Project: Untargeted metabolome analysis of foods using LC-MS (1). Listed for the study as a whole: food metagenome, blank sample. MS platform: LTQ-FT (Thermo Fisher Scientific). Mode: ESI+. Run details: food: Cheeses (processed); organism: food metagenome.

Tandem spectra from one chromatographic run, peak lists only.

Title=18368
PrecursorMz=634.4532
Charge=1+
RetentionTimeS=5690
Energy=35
# mass/charge,I(rel)
618.4233,100
617.4239,40
291.2231,6
335.1539,5
491.1025,3
530.3874,3
574.3196,3
492.3362,2
529.3884,2
336.2567,2
265.0939,2

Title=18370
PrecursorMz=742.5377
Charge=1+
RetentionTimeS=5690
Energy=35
# mass/charge,I(rel)
601.4969,100

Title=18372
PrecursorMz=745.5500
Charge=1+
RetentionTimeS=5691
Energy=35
# mass/charge,I(rel)
604.6592,100
602.5859,29
603.7653,23
601.6189,7
728.3946,3
489.4786,2

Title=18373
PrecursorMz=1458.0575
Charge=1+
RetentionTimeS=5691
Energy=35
# mass/charge,I(rel)
716.1732,100
971.7283,59
535.2652,47
741.5792,39
602.9212,24

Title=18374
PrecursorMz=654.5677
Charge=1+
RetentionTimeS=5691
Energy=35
# mass/charge,I(rel)
550.5659,100
355.2446,77
356.2880,60
549.5349,50
409.3716,36
410.4267,31
638.5775,21
381.3672,19
383.4041,15
382.3885,14
384.3979,12
636.8958,7
521.2445,3
353.2888,3
551.3372,3
637.7587,2

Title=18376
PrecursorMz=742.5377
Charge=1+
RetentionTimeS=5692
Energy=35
# mass/charge,I(rel)
601.6046,100
600.9880,20

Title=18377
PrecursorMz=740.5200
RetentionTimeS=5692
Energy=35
# mass/charge,I(rel)
599.4913,100

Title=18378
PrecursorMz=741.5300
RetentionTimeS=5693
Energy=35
# mass/charge,I(rel)
600.5724,100
599.5773,31

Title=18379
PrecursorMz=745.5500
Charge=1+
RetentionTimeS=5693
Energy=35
# mass/charge,I(rel)
604.5682,100
603.6461,52
602.6330,36
601.7599,9
726.6520,3
728.5652,2

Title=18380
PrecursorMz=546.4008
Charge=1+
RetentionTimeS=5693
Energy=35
# mass/charge,I(rel)
529.2311,100
335.1105,3
403.1464,2

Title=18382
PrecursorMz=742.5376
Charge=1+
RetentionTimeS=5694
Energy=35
# mass/charge,I(rel)
601.4940,100

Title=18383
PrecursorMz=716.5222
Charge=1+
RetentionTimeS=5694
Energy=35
# mass/charge,I(rel)
575.4736,100

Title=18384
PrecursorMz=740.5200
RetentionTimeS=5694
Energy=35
# mass/charge,I(rel)
599.5208,100

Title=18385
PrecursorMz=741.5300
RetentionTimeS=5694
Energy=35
# mass/charge,I(rel)
600.6347,100
599.6410,46

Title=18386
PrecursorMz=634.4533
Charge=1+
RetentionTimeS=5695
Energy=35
# mass/charge,I(rel)
617.2833,100
291.3088,5
335.2256,5
491.3990,4
573.2858,3
309.1789,2

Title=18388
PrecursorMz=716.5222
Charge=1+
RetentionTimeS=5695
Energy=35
# mass/charge,I(rel)
575.4490,100

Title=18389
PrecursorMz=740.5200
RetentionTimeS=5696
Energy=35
# mass/charge,I(rel)
599.4984,100

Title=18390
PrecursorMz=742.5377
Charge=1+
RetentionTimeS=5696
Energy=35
# mass/charge,I(rel)
603.5865,100
602.6644,31
601.5803,9

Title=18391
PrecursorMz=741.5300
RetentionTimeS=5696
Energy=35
# mass/charge,I(rel)
600.4936,100
599.5002,29
698.3080,3
591.4673,3

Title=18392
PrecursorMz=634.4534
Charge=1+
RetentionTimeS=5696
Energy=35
# mass/charge,I(rel)
617.2857,100
291.2501,5
335.1074,5
491.2883,3
573.3283,3
529.2888,3

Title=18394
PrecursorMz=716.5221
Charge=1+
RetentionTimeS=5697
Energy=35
# mass/charge,I(rel)
575.5358,100

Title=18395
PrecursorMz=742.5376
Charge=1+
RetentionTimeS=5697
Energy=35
# mass/charge,I(rel)
603.6303,100
602.5223,15
601.5605,9

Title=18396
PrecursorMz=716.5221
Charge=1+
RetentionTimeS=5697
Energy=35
# mass/charge,I(rel)
576.5313,100
577.5439,22
575.7036,15

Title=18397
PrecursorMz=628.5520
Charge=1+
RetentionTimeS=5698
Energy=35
# mass/charge,I(rel)
523.4622,100
355.2717,79
383.3602,49
327.3228,5
411.3651,4
611.2418,4

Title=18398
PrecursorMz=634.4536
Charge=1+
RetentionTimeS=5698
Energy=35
# mass/charge,I(rel)
617.2372,100
291.1429,6
491.2221,4
335.2675,4
573.2841,3
309.2229,3
529.3078,2

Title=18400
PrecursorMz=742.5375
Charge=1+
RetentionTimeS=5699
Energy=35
# mass/charge,I(rel)
601.5584,100
602.5373,48

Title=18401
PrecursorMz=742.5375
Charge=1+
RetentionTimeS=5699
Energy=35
# mass/charge,I(rel)
603.6639,100
602.8915,30
601.5577,15

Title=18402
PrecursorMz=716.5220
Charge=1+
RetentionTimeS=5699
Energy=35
# mass/charge,I(rel)
576.6310,100
576.0208,33
577.5682,14

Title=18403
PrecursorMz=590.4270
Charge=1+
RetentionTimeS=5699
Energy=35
# mass/charge,I(rel)
573.2842,100
291.2893,5
447.2932,3

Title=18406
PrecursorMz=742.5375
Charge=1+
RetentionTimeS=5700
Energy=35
# mass/charge,I(rel)
602.5395,100
601.5263,69

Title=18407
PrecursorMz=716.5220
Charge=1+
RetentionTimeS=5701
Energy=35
# mass/charge,I(rel)
576.5732,100
577.5566,82
575.6669,21

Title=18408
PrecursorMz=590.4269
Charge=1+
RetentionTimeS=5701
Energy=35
# mass/charge,I(rel)
573.3417,100
291.2895,4
335.1906,3
447.1669,3
379.0053,2
485.2552,2

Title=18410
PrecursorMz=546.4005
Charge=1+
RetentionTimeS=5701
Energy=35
# mass/charge,I(rel)
529.2653,100
403.2475,4
335.2598,2

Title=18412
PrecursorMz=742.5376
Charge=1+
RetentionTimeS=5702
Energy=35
# mass/charge,I(rel)
601.5223,100
602.6243,36

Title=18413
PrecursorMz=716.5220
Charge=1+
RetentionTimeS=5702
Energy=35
# mass/charge,I(rel)
575.5031,100
576.5159,10

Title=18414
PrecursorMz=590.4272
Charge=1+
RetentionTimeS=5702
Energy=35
# mass/charge,I(rel)
573.2925,100
291.1942,6
447.0878,4

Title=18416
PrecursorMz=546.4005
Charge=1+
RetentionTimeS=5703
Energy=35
# mass/charge,I(rel)
529.2848,100
403.2562,4
335.0717,2

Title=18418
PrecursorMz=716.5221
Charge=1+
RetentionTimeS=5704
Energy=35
# mass/charge,I(rel)
575.5240,100
576.5356,27

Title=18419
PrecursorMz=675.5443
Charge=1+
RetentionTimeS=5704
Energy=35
# mass/charge,I(rel)
657.4438,100
658.5032,22
535.5370,10
598.5226,6
588.0783,3
599.1342,3
601.5037,2
492.5035,2

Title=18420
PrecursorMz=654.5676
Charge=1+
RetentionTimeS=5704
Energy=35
# mass/charge,I(rel)
355.3002,100
549.4837,95
409.3846,56
383.3221,33
637.4451,33
381.3345,15
437.2881,4
538.2321,4

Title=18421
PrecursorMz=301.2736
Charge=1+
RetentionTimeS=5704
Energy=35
# mass/charge,I(rel)
242.8772,100
241.1249,90
186.9719,41
213.0720,29

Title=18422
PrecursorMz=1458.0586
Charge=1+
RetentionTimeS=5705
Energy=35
# mass/charge,I(rel)
740.4415,100
741.3456,84
716.2909,61
743.5076,59
599.6375,58
600.4828,56
742.3032,38
715.3585,38
575.6604,36
602.5399,32
717.3951,32
573.5280,28
714.3135,26
576.7654,24
601.5730,23
574.3101,11
574.9501,5
1421.0106,4
725.8926,3

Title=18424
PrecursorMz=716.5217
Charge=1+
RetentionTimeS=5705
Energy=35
# mass/charge,I(rel)
575.5379,100
576.6079,48

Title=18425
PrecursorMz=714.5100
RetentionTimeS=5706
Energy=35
# mass/charge,I(rel)
573.4695,100

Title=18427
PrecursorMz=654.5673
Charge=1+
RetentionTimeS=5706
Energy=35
# mass/charge,I(rel)
355.3483,100
549.5629,91
409.4388,38
637.6010,16
383.4034,16
381.4290,13
521.5623,6
636.8975,4
618.3531,3

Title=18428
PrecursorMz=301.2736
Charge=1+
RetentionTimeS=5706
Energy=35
# mass/charge,I(rel)
255.0045,100
272.9619,97
283.1591,95
269.2974,70
93.0727,61
229.1287,52
173.1900,27

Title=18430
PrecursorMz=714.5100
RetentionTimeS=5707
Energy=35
# mass/charge,I(rel)
573.5232,100

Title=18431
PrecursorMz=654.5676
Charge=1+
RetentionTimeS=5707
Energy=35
# mass/charge,I(rel)
549.5823,100
355.3865,87
409.4018,43
383.3539,21
381.3382,14
637.6070,13
521.3731,5
636.9868,3
618.0149,3

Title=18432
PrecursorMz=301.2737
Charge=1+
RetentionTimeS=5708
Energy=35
# mass/charge,I(rel)
197.2074,100
283.2686,90
240.1766,87
186.9642,68
207.0569,50
237.9743,45
233.0048,31
156.9625,23
177.2151,20

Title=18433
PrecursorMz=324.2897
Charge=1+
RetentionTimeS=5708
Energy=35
# mass/charge,I(rel)
268.1119,100
283.0940,5
212.1511,3
306.8392,3

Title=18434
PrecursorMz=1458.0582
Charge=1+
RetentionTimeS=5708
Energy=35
# mass/charge,I(rel)
716.2139,100
601.4931,98
742.4773,67
741.8474,46
575.5906,15
740.2266,8
743.6849,8
813.5347,7
576.5348,4
